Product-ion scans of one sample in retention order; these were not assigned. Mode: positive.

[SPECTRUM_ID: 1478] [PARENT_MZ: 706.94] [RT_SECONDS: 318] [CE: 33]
# ProductMz RA
365.45 318
453.60 999
533.62 199
637.07 260
639.51 256
646.11 188
647.36 173
649.27 152
659.52 219
661.55 154
673.56 317
675.79 300
688.14 412
689.76 260

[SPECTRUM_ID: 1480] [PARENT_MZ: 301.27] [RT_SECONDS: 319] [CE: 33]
# ProductMz RA
171.00 101
188.88 21
245.03 999
246.16 169
255.23 20
283.29 67

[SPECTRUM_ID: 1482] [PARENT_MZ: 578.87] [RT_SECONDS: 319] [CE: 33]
# ProductMz RA
301.14 999

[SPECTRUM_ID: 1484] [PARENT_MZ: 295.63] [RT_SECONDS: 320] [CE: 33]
# ProductMz RA
179.27 110
202.99 96
226.82 999
232.91 585
235.26 164
239.31 82
250.66 318
259.11 176
263.18 219
264.90 116
267.44 121
276.59 720
277.41 906
278.32 121

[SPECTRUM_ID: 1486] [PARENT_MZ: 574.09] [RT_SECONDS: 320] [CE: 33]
# ProductMz RA
295.22 890
296.41 491
383.41 828
424.55 563
437.27 468
505.40 999
506.39 481
507.01 560
539.64 508
543.54 570
554.49 461
555.46 558
556.54 455
557.21 573

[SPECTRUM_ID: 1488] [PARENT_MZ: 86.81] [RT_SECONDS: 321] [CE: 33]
# ProductMz RA
86.07 54
87.05 999

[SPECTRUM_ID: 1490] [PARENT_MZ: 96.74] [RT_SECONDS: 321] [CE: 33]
# ProductMz RA
68.93 11
96.92 999

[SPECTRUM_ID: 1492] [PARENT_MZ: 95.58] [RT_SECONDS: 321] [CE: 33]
# ProductMz RA
63.04 1
78.88 1
80.93 1
95.78 999

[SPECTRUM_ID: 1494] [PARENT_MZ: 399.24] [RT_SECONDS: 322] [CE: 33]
# ProductMz RA
199.05 285
299.21 999
300.30 34
342.32 27
381.29 21

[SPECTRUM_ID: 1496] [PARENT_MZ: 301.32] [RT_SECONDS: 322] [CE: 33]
# ProductMz RA
106.06 56
170.86 28
241.34 323
245.08 292
246.10 41
256.31 28
268.39 34
269.19 50
282.30 999
283.24 521
284.25 50

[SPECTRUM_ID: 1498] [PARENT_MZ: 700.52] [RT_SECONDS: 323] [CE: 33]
# ProductMz RA
277.17 60
347.27 26
357.41 113
365.20 60
375.22 21
421.29 37
429.41 191
430.55 41
537.47 999
538.54 287
539.53 64
680.78 29
681.53 44
683.40 777

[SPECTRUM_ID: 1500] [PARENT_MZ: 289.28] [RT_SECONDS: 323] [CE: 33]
# ProductMz RA
123.06 25
133.05 28
135.14 33
147.12 28
161.17 27
191.19 28
201.06 37
203.12 25
205.15 24
215.24 54
229.31 27
231.19 205
245.25 64
271.24 999

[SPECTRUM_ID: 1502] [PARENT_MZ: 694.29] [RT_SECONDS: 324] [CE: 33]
# ProductMz RA
329.24 134
443.53 135
467.68 192
469.60 161
491.50 213
497.46 315
499.90 188
506.46 189
519.72 152
629.64 141
645.55 208
661.76 235
663.60 999
675.49 360

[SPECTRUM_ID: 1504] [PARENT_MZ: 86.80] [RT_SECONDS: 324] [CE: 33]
# ProductMz RA
86.01 49
86.89 999

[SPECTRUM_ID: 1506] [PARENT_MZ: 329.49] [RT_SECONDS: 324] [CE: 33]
# ProductMz RA
273.03 27
311.20 999
312.33 180

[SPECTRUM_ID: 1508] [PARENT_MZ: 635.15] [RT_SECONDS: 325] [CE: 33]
# ProductMz RA
329.32 999
335.19 43
336.37 52
337.30 57
338.34 61
339.50 21
498.92 24
598.63 117
599.75 41
616.55 866
617.62 234
618.69 63

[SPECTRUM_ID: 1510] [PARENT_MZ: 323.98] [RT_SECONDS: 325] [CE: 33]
# ProductMz RA
99.95 235
187.05 77
261.29 74
277.36 78
280.20 121
286.27 133
287.35 165
288.30 133
291.22 323
292.19 132
305.33 569
306.37 999
307.30 163
308.50 82

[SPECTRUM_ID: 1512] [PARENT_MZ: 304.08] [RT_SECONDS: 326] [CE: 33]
# ProductMz RA
111.09 23
199.14 220
286.15 105
286.77 999

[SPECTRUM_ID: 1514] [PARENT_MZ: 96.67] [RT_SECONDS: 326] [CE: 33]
# ProductMz RA
95.83 999
96.81 147

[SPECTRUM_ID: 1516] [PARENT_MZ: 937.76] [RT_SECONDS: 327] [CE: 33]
# ProductMz RA
405.15 25
497.46 49
519.37 65
659.53 596
660.58 165
681.45 999
682.53 278
775.79 90
776.76 34

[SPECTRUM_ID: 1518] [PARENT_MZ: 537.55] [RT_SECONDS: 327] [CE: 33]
# ProductMz RA
185.05 209
203.05 902
259.12 819
281.14 379
282.19 210
375.44 999
376.43 225
481.56 168
503.17 183
504.10 142
505.22 122
518.49 522
519.33 915
521.18 129

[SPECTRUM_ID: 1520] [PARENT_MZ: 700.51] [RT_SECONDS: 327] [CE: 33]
# ProductMz RA
269.04 28
356.55 22
357.42 231
358.51 53
365.25 40
375.27 45
429.29 432
430.40 75
539.51 630
681.57 104
682.80 100
683.46 999

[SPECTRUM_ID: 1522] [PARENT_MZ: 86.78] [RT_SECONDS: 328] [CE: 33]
# ProductMz RA
86.94 999

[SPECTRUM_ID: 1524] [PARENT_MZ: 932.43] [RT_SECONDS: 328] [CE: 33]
# ProductMz RA
287.12 999
288.19 61
313.37 122
335.18 125
573.65 243
591.48 570
593.43 64
647.49 94
649.62 67
652.46 64
653.53 188
654.46 66
862.50 77
899.99 49

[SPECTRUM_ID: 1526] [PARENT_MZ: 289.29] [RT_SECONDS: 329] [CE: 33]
# ProductMz RA
122.93 36
133.14 52
135.13 52
147.17 39
161.15 47
179.25 43
201.12 40
203.19 34
205.21 36
215.24 100
231.20 225
233.13 46
245.34 104
271.30 999

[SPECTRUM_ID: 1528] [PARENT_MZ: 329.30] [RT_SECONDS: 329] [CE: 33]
# ProductMz RA
187.06 83
199.21 53
255.14 35
282.41 70
283.33 24
284.05 23
293.20 22
296.99 38
310.55 157
311.42 999
312.43 110

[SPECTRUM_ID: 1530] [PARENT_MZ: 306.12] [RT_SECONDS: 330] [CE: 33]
# ProductMz RA
111.06 23
118.92 25
122.89 27
133.05 24
179.11 57
205.15 67
215.19 133
231.21 67
233.26 214
261.14 35
271.31 497
287.18 54
288.10 152
289.27 999

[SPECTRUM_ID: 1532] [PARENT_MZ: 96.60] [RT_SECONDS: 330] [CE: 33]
# ProductMz RA
68.97 999

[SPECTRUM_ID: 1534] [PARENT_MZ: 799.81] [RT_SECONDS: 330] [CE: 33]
# ProductMz RA
519.50 999
520.37 253
521.47 974
522.44 228

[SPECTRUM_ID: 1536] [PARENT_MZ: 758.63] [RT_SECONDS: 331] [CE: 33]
# ProductMz RA
280.90 833
281.91 330
298.53 444
341.18 406
413.41 424
429.26 352
478.47 845
496.59 438
502.44 999
503.73 533
575.74 336
691.18 504
723.76 348
740.02 336

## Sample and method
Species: Nicotiana tabacum
This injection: material: leaf; method: LC-MS positive ion mode, Thermo LTQ; strain: White Burley
Dataset: M-CMV infected Nicotiana tabacum
